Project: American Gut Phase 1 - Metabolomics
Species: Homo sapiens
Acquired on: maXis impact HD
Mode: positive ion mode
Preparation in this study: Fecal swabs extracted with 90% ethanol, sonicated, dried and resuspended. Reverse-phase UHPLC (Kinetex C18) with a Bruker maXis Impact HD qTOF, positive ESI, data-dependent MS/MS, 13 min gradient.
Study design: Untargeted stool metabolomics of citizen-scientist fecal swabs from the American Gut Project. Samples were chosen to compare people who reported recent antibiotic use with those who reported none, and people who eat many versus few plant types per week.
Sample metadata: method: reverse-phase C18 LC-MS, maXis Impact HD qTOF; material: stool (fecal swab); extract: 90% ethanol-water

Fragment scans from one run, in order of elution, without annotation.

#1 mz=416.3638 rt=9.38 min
416.3645, 100
414.3728, 6
205.1237, 3
191.1054, 13
177.0912, 5
164.0833, 3
152.0797, 12
151.0747, 71
150.0656, 14
123.0799, 6

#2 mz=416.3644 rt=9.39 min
416.3651, 100
205.1197, 3
192.1095, 5
191.1065, 16
177.0876, 4
152.0786, 8
151.0743, 65
150.0665, 14
123.0786, 4

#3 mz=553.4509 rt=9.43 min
553.4440, 24
550.6307, 12
539.5251, 14
538.5200, 100
536.5239, 10
536.5004, 9
521.5070, 11
520.5115, 31
518.4910, 10
310.2788, 8
302.3085, 8
300.2860, 9
287.2773, 7
286.2709, 7
285.2985, 11
284.2965, 48
282.2814, 7
268.2655, 21
267.2913, 10
266.2852, 45
264.2680, 23
255.2863, 8
254.2845, 11
254.2489, 21
253.2749, 13
165.0923, 14
124.0881, 9
95.0870, 10

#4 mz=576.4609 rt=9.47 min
576.4635, 100
574.4999, 7
574.3719, 13
573.8394, 4
573.4553, 5
573.4055, 8
573.3780, 8
562.5081, 4
518.4544, 4
518.3918, 5
517.4248, 13
458.4122, 4
449.3661, 4
392.3665, 4
369.3131, 5
348.2512, 5
317.1783, 4
315.1577, 4
307.2355, 5
307.1774, 4
273.1872, 4
249.1806, 4
197.1306, 4
179.1783, 4
151.1435, 4
150.1043, 4
144.0984, 4
98.9809, 5

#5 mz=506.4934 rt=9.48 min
506.4954, 65
504.5276, 6
504.4317, 8
504.3380, 12
504.2878, 21
504.2364, 9
503.4896, 15
503.2838, 38
488.4927, 8
487.4482, 6
486.2935, 6
459.3661, 10
457.2819, 8
447.4081, 5
403.2533, 7
331.2810, 6
310.2940, 6
283.1797, 7
266.2483, 9
265.2694, 12
264.2672, 100
211.1443, 7
189.1616, 6
168.0790, 8
125.0862, 10
98.9875, 17
89.0583, 8
87.0340, 8

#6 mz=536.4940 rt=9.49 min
534.3265, 26
533.5676, 9
533.4459, 20
533.4084, 22
519.5067, 14
518.4929, 13
506.4871, 10
455.0521, 10
428.3647, 13
422.3029, 10
299.3041, 17
284.2959, 26
283.2721, 14
282.2753, 57
276.2691, 11
272.2211, 11
265.2733, 12
264.2646, 31
254.2510, 12
252.2679, 20
250.1249, 9
198.9098, 12
148.0736, 9
131.1188, 9
125.0812, 10
101.0705, 100
95.0879, 10
93.0688, 12

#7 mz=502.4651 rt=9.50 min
502.4653, 100
500.4722, 4
500.2643, 4
499.3988, 4
488.4820, 5
485.3631, 5
483.4689, 4
457.2662, 5
431.3548, 4
427.4113, 5
411.2812, 7
411.2452, 5
405.6794, 5
353.2432, 4
341.1902, 6
290.2610, 10
265.2726, 4
264.2167, 4
251.1785, 5
247.1816, 8
233.1739, 4
218.1589, 5
194.1138, 13
190.1123, 7
177.0985, 7
175.1276, 5
171.9799, 6
139.0572, 8

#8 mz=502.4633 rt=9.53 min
502.4684, 100
500.4130, 9
500.3735, 5
499.3147, 7
499.2700, 4
485.3590, 5
481.3280, 5
457.2739, 17
447.4087, 5
446.3816, 6
443.4111, 6
417.3375, 6
264.2642, 5
260.2007, 6
250.1795, 4
247.1537, 6
242.2523, 8
239.1021, 5
218.1520, 14
203.1209, 8
193.1946, 5
147.1012, 6
87.0470, 11
81.0693, 6

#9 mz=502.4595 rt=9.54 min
502.4614, 100
500.3628, 4
499.4025, 3
499.3607, 11
483.3782, 4
482.4136, 8
458.2897, 12
457.2713, 17
446.4071, 4
438.1924, 4
382.3517, 6
370.3295, 4
363.2958, 5
358.2989, 4
250.1826, 12
249.2484, 6
243.1710, 5
240.1111, 4
234.1745, 4
232.1684, 7
216.1379, 5
194.1136, 5
179.1108, 3
138.0518, 4
101.0711, 5

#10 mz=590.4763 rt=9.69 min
590.4792, 100
588.4935, 21
588.3885, 2
588.3311, 2
588.0660, 2
587.5654, 4
587.5196, 2
587.4082, 2
547.2580, 2
528.4691, 2
516.0265, 2
469.3147, 3
436.3277, 2
424.4497, 2
419.9789, 2
348.2528, 5
311.2952, 2
310.3213, 4
309.3157, 2
285.2164, 3
268.1965, 2
252.1641, 2
213.8000, 2
177.0685, 2
159.1182, 2
158.1484, 2
131.1092, 3
101.0650, 2

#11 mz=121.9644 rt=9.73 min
121.9652, 100
103.9550, 8
94.0671, 5

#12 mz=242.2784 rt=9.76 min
227.1440, 19
199.2304, 21
124.0823, 27
85.1017, 100

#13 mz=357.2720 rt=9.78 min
355.2683, 100
340.2793, 16
339.3468, 21
339.2716, 15
338.3377, 16
315.1949, 15
275.2010, 39
263.1926, 26
261.1908, 27
249.1907, 22
229.1581, 16
221.1569, 38
216.1897, 30
215.1747, 34
214.1610, 25
201.1609, 38
167.1001, 14
163.1440, 18
163.1096, 21
150.1353, 36
149.1375, 16
147.1176, 31
147.0978, 21
135.1175, 20
123.1106, 22
109.1018, 16
83.0824, 25
81.0681, 14

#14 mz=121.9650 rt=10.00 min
121.9654, 100
83.0622, 4
79.0523, 4

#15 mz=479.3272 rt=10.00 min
479.3237, 100
477.4246, 6
477.2707, 5
477.1575, 5
476.4166, 10
465.3861, 5
459.2155, 4
450.1651, 4
435.3510, 11
419.2234, 5
399.2216, 10
368.1861, 7
340.9537, 6
340.0608, 4
333.2552, 7
304.0222, 5
300.6987, 11
268.1765, 4
241.2715, 5
124.9331, 10
116.9934, 11
98.9828, 13

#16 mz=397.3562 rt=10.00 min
397.3581, 100
395.7617, 9
395.3756, 13
395.2324, 6
395.0127, 7
382.3303, 8
338.1782, 6
317.3026, 7
227.1543, 9
199.1120, 5
197.0501, 6
187.1264, 26
174.1057, 6
161.1024, 6
131.0709, 10
121.0996, 8
109.1039, 9

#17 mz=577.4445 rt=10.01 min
577.4446, 100
575.5362, 2
575.5057, 2
575.4191, 11
575.3697, 10
575.2250, 2
574.4308, 1
574.4003, 1
558.4505, 2
557.4791, 2
537.2808, 2
534.4241, 2
532.3050, 1
511.4166, 3
507.3477, 1
463.2146, 2
435.3350, 2
434.3358, 3
433.3273, 3
429.2718, 2
371.1818, 3
365.2661, 5
325.2760, 2
310.1837, 2
229.1433, 2
186.1263, 3
137.1329, 1
76.0288, 2

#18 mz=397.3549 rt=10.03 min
397.3560, 100
395.1982, 6
382.3228, 4
359.9424, 7
356.9691, 6
228.2034, 4
213.1485, 9
200.1344, 5
199.1166, 4
198.1053, 4
187.1209, 20
186.1164, 9
138.0732, 7
109.0983, 5

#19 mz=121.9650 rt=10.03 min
121.9654, 100
93.0604, 3

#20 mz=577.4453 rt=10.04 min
577.4414, 100
575.4951, 1
575.3796, 6
574.8029, 1
574.7289, 1
574.5001, 1
574.4055, 2
572.1282, 1
565.8919, 1
561.4477, 1
535.2579, 1
528.3632, 1
513.0085, 1
469.3772, 1
454.9418, 1
454.2907, 1
450.2987, 1
434.3310, 1
433.3285, 6
366.2637, 1
365.2641, 6
349.2660, 1
317.1045, 1
269.2025, 1
236.1621, 1
147.0886, 1
107.0817, 1
101.0720, 1

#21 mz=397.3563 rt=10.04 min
397.3552, 100
395.2946, 6
395.2039, 3
257.2035, 4
244.1840, 4
213.1360, 6
201.1366, 4
199.1168, 5
188.1168, 4
187.1244, 19
185.1120, 4
184.0927, 5
174.0900, 4
169.0735, 6

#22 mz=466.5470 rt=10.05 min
464.5086, 36
464.4300, 100
463.4312, 31
449.3885, 37
445.4000, 30
420.2255, 27
388.1966, 27
350.3113, 31
320.2053, 45
296.2474, 62
267.1492, 27
252.0960, 41
239.1394, 39
230.2487, 44
227.0326, 34
82.0701, 56

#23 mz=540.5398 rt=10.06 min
540.5327, 100
538.5292, 6
538.4460, 5
538.4144, 7
537.5277, 9
537.4884, 6
537.2508, 13
525.4250, 5
523.5197, 13
522.5267, 73
504.5109, 13
497.4047, 4
380.9874, 5
302.3011, 10
294.3192, 5
288.2852, 5
284.2941, 40
283.2777, 8
282.2762, 7
270.2771, 9
267.0000, 4
257.2640, 9
256.2617, 19
242.2473, 6
200.1949, 5
151.1465, 5
142.0161, 4
95.0890, 11

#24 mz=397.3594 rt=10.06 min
397.3585, 100
395.1588, 3
357.2709, 3
280.1248, 2
228.1635, 3
223.0340, 3
212.2444, 3
189.1609, 3
188.1260, 7
187.1206, 26
186.1120, 7
184.9481, 3
179.8268, 3
173.1042, 4
172.1038, 3
149.1332, 3
134.0568, 3
90.0625, 3

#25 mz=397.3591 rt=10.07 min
397.3583, 100
395.3875, 6
395.3046, 2
395.2094, 7
382.3377, 6
379.3236, 4
329.2422, 3
311.2811, 3
300.7369, 4
230.9938, 3
215.1852, 5
213.1396, 4
199.1486, 3
199.1280, 3
188.1321, 3
187.1216, 25
186.1199, 10
185.1102, 3
159.1139, 4
90.9787, 4

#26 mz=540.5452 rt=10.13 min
538.5547, 12
537.5665, 8
537.5342, 11
537.2778, 16
537.2491, 13
536.9084, 8
523.5210, 27
522.5250, 100
505.5154, 8
504.5126, 9
491.2327, 9
449.3820, 7
327.1974, 12
314.2992, 7
299.3098, 9
299.2786, 10
298.3068, 8
285.2981, 12
284.2911, 34
282.2736, 13
267.2837, 11
266.2855, 30
257.2790, 14
256.2571, 22
255.2990, 7
236.0776, 9
226.2500, 8
132.0821, 11

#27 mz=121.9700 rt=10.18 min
122.0937, 28
121.9656, 100
121.0735, 8

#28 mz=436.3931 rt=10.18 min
436.3959, 82
421.3239, 5
379.2066, 5
378.1371, 5
344.9979, 7
336.2642, 7
329.2732, 4
316.2073, 7
308.2568, 7
308.2285, 6
282.2189, 4
267.1798, 10
213.0979, 5
190.0159, 5
116.9904, 7
98.9843, 100

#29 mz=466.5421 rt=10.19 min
464.4451, 100
464.4017, 47
464.3042, 31
423.3232, 57
421.3592, 39
347.2274, 94
255.2324, 31
240.1663, 47
205.2015, 41
205.1117, 41
187.1201, 31
180.9012, 65
119.0846, 35
98.9862, 88

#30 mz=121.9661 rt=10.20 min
121.9662, 100
88.7319, 10

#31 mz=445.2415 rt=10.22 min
445.2405, 100
443.3340, 38
443.3003, 8
399.2332, 17
395.8918, 8
283.2270, 6
166.0922, 5

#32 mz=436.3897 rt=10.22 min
436.3950, 100
434.3783, 10
430.8238, 8
420.3646, 6
409.8582, 6
309.2340, 7
281.2243, 8
268.1671, 9
268.1157, 6
243.2906, 7
181.1515, 6
116.9933, 16
98.9837, 98

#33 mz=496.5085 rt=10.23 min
496.5116, 27
494.5652, 100
494.3877, 4
493.5388, 4
240.2675, 12

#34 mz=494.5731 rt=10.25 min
494.5666, 100
492.8337, 3
492.4472, 5
491.5326, 4
491.4498, 3
479.4955, 4
477.8305, 3
476.3960, 2
454.3380, 2
320.2318, 3
298.2463, 3
280.2915, 3
271.3158, 4
268.2920, 3
257.1538, 3
243.2786, 4
240.2811, 4
172.1114, 3
147.1150, 3
98.9865, 4
84.0818, 5

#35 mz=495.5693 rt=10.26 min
495.5745, 100
493.5504, 22
493.4486, 16
493.2222, 16
492.5697, 28
492.3178, 10
491.6865, 8
479.3678, 6
478.8185, 12
477.4086, 7
476.3919, 8
454.9736, 8
450.3275, 6
436.3615, 12
373.2623, 8
368.3203, 9
290.2107, 8
276.0428, 7
271.3167, 8
270.3110, 14
267.1869, 14
255.8399, 14
240.2636, 8
212.2015, 14
197.1455, 6
195.1195, 9
113.1297, 13

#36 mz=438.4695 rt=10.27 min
438.4656, 100
436.3939, 85
436.3336, 5
436.2366, 5
377.2323, 8
350.2912, 8
298.1681, 14
281.2127, 7
228.2266, 5
217.9236, 12
191.0236, 7
181.0643, 8
100.9842, 6
98.9828, 37
87.0472, 6

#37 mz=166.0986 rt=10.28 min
166.0985, 79
148.0901, 19
127.0791, 5
125.0515, 5
124.0853, 100
123.0766, 5
91.0529, 7
83.0622, 5

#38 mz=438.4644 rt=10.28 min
438.4683, 31
436.3916, 100
436.2932, 6
317.9475, 10
308.2439, 6
282.2158, 7
270.2743, 5
216.0591, 9
186.2217, 6
175.1320, 8
167.7999, 5
133.0882, 6
98.9852, 14

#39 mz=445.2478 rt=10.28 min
445.2423, 100
443.3325, 53
443.2967, 35
443.2308, 9
442.4641, 13
427.3575, 7
400.2337, 6
399.2262, 16
353.6771, 11
341.1941, 18
303.2329, 6
237.1117, 7
208.1336, 10
187.0369, 8
144.0798, 8

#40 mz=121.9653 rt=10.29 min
121.9658, 100
82.0665, 5

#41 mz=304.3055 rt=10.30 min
302.3067, 49
302.2504, 58
212.2330, 100
147.1140, 84
108.0153, 49
91.0539, 91
80.0483, 79

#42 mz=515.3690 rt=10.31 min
513.4881, 36
513.4412, 27
513.3915, 70
512.4189, 96
495.3718, 41
470.3145, 27
469.3188, 31
442.2061, 39
441.8005, 23
412.2842, 34
355.1990, 50
298.0846, 33
290.0937, 57
283.2619, 23
269.0473, 31
140.1144, 49
130.0855, 100

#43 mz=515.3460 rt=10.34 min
513.4233, 100
513.3387, 35
512.5108, 32
512.4193, 29
494.9931, 39
469.3049, 55
459.2787, 33
447.3013, 30
430.4165, 33
428.2627, 36
322.7760, 36
309.1323, 50
299.0607, 35
256.2572, 67
228.1728, 32
198.2220, 33
130.0842, 33

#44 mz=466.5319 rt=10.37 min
466.5331, 100
464.4236, 8
464.2021, 4
463.4120, 4
430.4084, 4
351.1747, 3
347.2215, 4
341.1470, 6
255.2340, 3
189.1620, 4
177.1087, 4
131.0320, 3
98.9833, 8

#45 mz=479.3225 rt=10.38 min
479.3248, 100
477.4425, 19
476.4245, 28
475.8361, 6
465.3878, 5
460.3844, 7
431.3276, 6
361.1857, 5
357.2406, 7
327.2119, 7
292.0974, 5
192.0999, 6
167.0628, 8
124.9385, 5
98.9836, 22

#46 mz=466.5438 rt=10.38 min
464.4336, 100
464.3120, 19
451.3269, 19
447.3322, 22
435.1491, 35
429.3177, 39
421.3542, 23
420.3474, 16
407.2343, 19
395.0045, 17
379.3056, 24
256.0957, 16
225.2595, 22
149.1317, 31
133.0832, 41
98.9842, 21

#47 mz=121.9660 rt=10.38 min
121.9651, 100
108.0671, 3
80.9390, 5

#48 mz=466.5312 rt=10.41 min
466.5341, 100
464.4307, 14
464.3809, 4
461.8484, 6
447.8912, 6
425.1182, 4
421.3499, 6
351.2850, 7
347.1812, 5
336.2668, 5
270.3276, 7
252.2366, 5
215.1039, 5
214.2505, 6
176.7867, 5
136.0774, 4
119.0874, 5
85.8682, 8

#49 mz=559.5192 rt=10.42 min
559.5203, 100
557.4752, 2
557.4325, 3
557.4128, 3
557.2405, 1
556.5407, 1
556.4702, 2
556.3657, 3
556.2333, 1
555.9204, 1
539.3873, 1
538.5309, 1
515.3343, 5
514.5270, 1
512.4086, 1
477.0552, 1
476.0403, 1
457.2697, 1
338.2923, 1
296.3260, 1
283.1752, 1
268.9897, 2
133.0878, 1
132.1019, 1
124.0848, 3
87.0421, 2

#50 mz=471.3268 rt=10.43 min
471.3290, 100
469.4940, 6
469.4212, 14
469.2919, 11
469.2033, 5
468.5403, 11
468.4242, 9
370.2291, 6
287.2214, 5
212.2368, 7
171.1394, 8

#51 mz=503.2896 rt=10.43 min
503.2879, 100
501.4697, 7
501.3739, 12
501.3476, 13
501.3217, 11
500.4902, 5
500.3158, 5
487.2399, 6
458.4244, 5
458.2925, 7
457.2725, 10
400.2330, 6
360.3605, 13
181.0798, 8
166.0656, 5
136.0730, 5
116.1067, 10
116.0735, 10

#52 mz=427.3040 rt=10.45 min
427.3062, 100
425.2928, 4
424.4418, 6
310.3029, 6
175.0828, 6
168.0554, 7
165.0870, 6
163.0558, 5
